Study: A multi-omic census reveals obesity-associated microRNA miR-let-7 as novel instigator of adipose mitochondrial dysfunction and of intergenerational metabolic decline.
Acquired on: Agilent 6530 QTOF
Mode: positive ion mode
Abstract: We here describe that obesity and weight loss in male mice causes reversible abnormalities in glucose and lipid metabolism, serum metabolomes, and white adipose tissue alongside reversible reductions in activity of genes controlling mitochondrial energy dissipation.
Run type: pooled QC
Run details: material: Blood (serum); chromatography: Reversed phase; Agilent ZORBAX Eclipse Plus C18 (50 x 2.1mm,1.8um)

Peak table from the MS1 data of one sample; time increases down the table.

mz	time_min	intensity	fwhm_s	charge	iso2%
569.337	6.71	1.2e3	2	-	-
339.250	6.71	7.2e2	2	-	-
191.180	6.71	4.0e3	2	1	-
332.202	6.71	9.3e2	3	-	-
135.117	6.71	9.0e2	5	-	-
478.294	6.72	1.1e3	2	-	-
487.178	6.72	9.6e2	3	-	-
253.216	6.72	9.4e2	2	-	-
209.191	6.72	7.4e2	3	-	-
486.436	6.72	7.1e2	5	-	-
170.095	6.73	1.7e3	2	-	-
145.079	6.73	1.6e3	7	-	-
293.179	6.73	9.7e2	3	-	-
376.305	6.73	2.4e3	2	-	-
395.255	6.73	1.2e3	13	-	-
340.358	6.73	1.2e3	8	-	-
397.240	6.73	1.1e3	4	-	-
226.954	6.73	8.3e2	4	-	-
337.106	6.74	2.9e3	1	-	-
381.262	6.74	2.1e3	5	1	-
482.321	6.74	9.4e2	2	-	-
118.088	6.74	9.4e2	4	-	-
323.163	6.75	2.4e3	6	-	-
1034.748	6.75	1.2e3	5	1	-
184.984	6.75	1.1e3	15	-	-
121.170	6.75	1.0e3	10	-	-
303.235	6.75	9.8e2	4	-	-
746.443	6.75	7.5e2	5	-	-
158.963	6.75	7.3e2	9	-	-
229.274	6.75	7.2e2	5	-	-
121.139	6.76	2.0e3	25	-	-
335.221	6.76	7.8e2	2	-	-
566.323	6.76	4.2e3	3	1	-
217.104	6.76	1.2e3	10	-	-
331.198	6.76	7.5e2	3	-	-
309.128	6.76	7.0e2	4	-	-
285.207	6.77	1.8e3	4	-	-
281.247	6.78	1.1e3	7	-	-
65.020	6.78	7.8e2	9	-	-
558.298	6.78	1.7e3	2	-	-
358.262	6.78	1.2e3	2	-	-
147.981	6.78	9.7e2	3	-	-
363.216	6.79	2.9e3	3	-	-
610.308	6.79	1.5e3	3	1	-
341.246	6.79	1.0e3	2	-	-
382.443	6.80	2.1e3	2	-	-
455.304	6.80	7.7e2	4	-	-
195.122	6.80	7.2e2	5	-	-
355.263	6.80	7.0e2	6	-	-
340.384	6.81	2.2e3	2	-	-
118.085	6.81	1.0e3	4	-	-
386.393	6.81	8.8e2	3	-	-
122.093	6.82	1.3e3	30	-	-
393.240	6.82	1.2e3	4	-	-
422.327	6.82	8.5e2	4	-	-
899.445	6.82	8.1e2	9	-	-
274.275	6.82	7.3e2	8	-	-
997.694	6.82	8.3e2	10	-	-
100.189	6.82	7.4e2	3	-	-
273.168	6.83	7.2e2	6	-	-
352.339	6.84	2.0e3	28	1	-
447.349	6.84	7.3e2	4	-	-
393.247	6.84	1.3e3	14	-	-
226.955	6.84	8.2e2	3	-	-
481.240	6.84	7.3e2	3	-	-
458.280	6.85	1.1e3	7	-	-
411.246	6.85	7.3e2	4	-	-
342.374	6.85	1.1e3	19	-	-
243.137	6.85	7.2e2	3	-	-
100.156	6.88	1.5e3	6	-	-
447.342	6.88	1.0e3	3	-	-
184.987	6.88	9.6e2	4	-	-
353.338	6.88	7.1e2	9	-	-
332.325	6.88	7.2e2	6	-	-
860.609	6.89	1.5e3	22	-	-
178.123	6.89	9.5e2	6	-	-
121.171	6.89	9.1e2	4	-	-
200.203	6.90	4.3e3	2	-	-
923.013	6.90	2.4e3	78	-	-
287.160	6.90	1.1e3	1	-	-
899.439	6.90	1.1e3	6	-	-
804.488	6.90	9.7e2	4	1	-
100.181	6.90	8.4e2	2	-	-
314.267	6.90	7.3e2	3	-	-
319.223	6.91	1.2e3	8	-	-
147.077	6.91	9.0e2	4	-	-
922.550	6.91	8.9e2	4	1	-
359.244	6.91	8.0e2	3	-	-
355.271	6.91	7.4e2	11	-	-
145.078	6.92	1.8e3	17	-	-
340.361	6.92	1.5e3	8	-	-
315.194	6.92	1.3e3	2	-	-
335.213	6.92	1.1e3	6	-	-
342.371	6.92	1.1e3	7	-	-
327.079	6.93	3.0e3	2	-	-
360.340	6.93	7.8e2	13	-	-
393.247	6.93	1.8e3	3	-	-
371.260	6.93	9.6e2	3	-	-
422.323	6.94	9.7e2	4	-	-
319.225	6.94	1.3e3	12	-	-
90.507	6.95	1.0e3	5	-	-
297.242	6.95	8.9e2	8	-	-
182.189	6.95	7.7e2	12	-	-
124.088	6.95	9.7e2	14	-	-
470.369	6.95	7.0e2	2	-	-
100.156	6.96	1.5e3	18	-	-
943.992	6.96	1.4e3	18	-	-
321.211	6.96	1.0e3	2	-	-
217.108	6.96	9.9e2	3	-	-
476.279	6.96	9.5e2	3	-	-
353.242	6.96	7.6e2	3	-	-
434.332	6.96	1.5e3	6	-	-
121.141	6.96	1.4e3	5	-	-
454.299	6.96	1.4e3	3	-	-
518.322	6.97	3.5e3	4	1	-
407.202	6.97	7.1e2	6	-	-
497.342	6.98	1.9e3	4	1	-
452.518	6.98	2.5e3	2	1	-
217.105	6.98	1.5e3	15	-	-
186.980	6.99	8.7e2	13	-	-
59.061	6.99	2.0e3	3	-	-
366.245	6.99	1.6e3	2	-	-
406.201	6.99	1.2e3	4	-	-
367.243	6.99	9.0e2	3	-	-
493.146	7.00	3.7e3	2	-	-
325.226	7.00	2.8e3	1	1	-
387.219	7.00	2.0e3	2	-	-
555.319	7.00	1.9e3	2	1	-
707.466	7.00	8.7e2	2	-	-
273.172	7.00	7.0e2	3	-	-
226.951	7.01	1.4e3	8	-	-
546.358	7.01	1.4e3	2	1	-
414.430	7.02	1.4e3	3	1	-
221.153	7.03	1.7e3	3	-	-
145.112	7.03	8.0e2	3	-	-
1020.768	7.03	7.7e2	7	-	-
867.484	7.04	7.4e2	5	1	-
90.508	7.05	7.9e2	16	-	-
455.307	7.05	1.2e3	14	-	-
100.185	7.05	8.5e2	13	-	-
136.049	7.05	7.1e2	9	-	-
862.529	7.06	9.7e2	4	1	-
901.431	7.06	7.9e2	14	-	-
405.293	7.06	7.3e2	2	-	-
121.169	7.06	8.6e2	7	-	-
980.592	7.06	7.6e2	4	-	-
434.336	7.07	1.8e3	11	-	-
352.326	7.07	1.7e3	2	-	-
249.181	7.07	9.0e2	2	-	-
118.086	7.07	7.8e2	6	-	-
422.324	7.08	1.4e3	6	-	-
458.274	7.08	1.1e3	13	-	-
330.261	7.08	1.4e3	3	-	-
291.252	7.09	1.4e3	4	-	-
313.236	7.09	3.9e3	5	-	-
143.958	7.09	8.2e2	7	-	-
426.311	7.09	7.3e2	8	-	-
308.280	7.10	2.5e3	4	-	-
997.695	7.10	1.0e3	23	-	-
314.247	7.10	7.8e2	3	-	-
352.318	7.10	2.8e3	2	-	-
335.219	7.10	2.6e3	3	-	-
281.243	7.10	7.7e2	1	-	-
440.358	7.10	7.0e2	5	-	-
357.262	7.11	3.1e3	5	-	-
417.298	7.11	1.6e3	14	-	-
261.131	7.11	1.0e3	8	-	-
257.304	7.11	8.0e2	20	-	-
401.284	7.11	7.9e2	8	-	-
331.209	7.11	7.4e2	6	-	-
392.171	7.11	1.3e3	6	-	-
329.204	7.11	1.1e3	5	-	-
342.372	7.12	1.2e3	8	-	-
209.154	7.12	8.2e2	2	-	-
342.376	7.12	1.2e3	3	-	-
520.330	7.12	1.1e3	6	-	-
319.230	7.12	8.9e2	1	-	-
135.003	7.12	7.4e2	8	-	-
341.280	7.12	7.3e2	7	-	-
586.313	7.14	2.0e3	7	1	-
405.299	7.14	7.9e2	8	-	-
417.300	7.14	1.5e3	8	-	-
534.298	7.14	1.5e3	6	-	-
485.199	7.14	1.3e3	2	-	-
103.132	7.14	1.1e3	7	-	-
496.584	7.14	9.9e2	2	-	-
722.287	7.14	7.1e2	8	-	-
227.125	7.15	1.7e3	16	-	-
124.087	7.15	9.2e2	27	-	-
365.138	7.15	2.3e3	4	1	-
145.080	7.15	1.6e3	4	-	-
147.078	7.15	8.5e2	5	-	-
1013.667	7.15	7.3e2	24	1	-
459.275	7.15	7.1e2	4	-	-
340.359	7.16	1.5e3	14	-	-
243.137	7.16	8.1e2	4	-	-
383.202	7.16	7.3e2	2	-	-
330.264	7.16	2.7e3	4	-	-
391.280	7.16	7.5e2	3	-	-
118.087	7.16	7.3e2	8	-	-
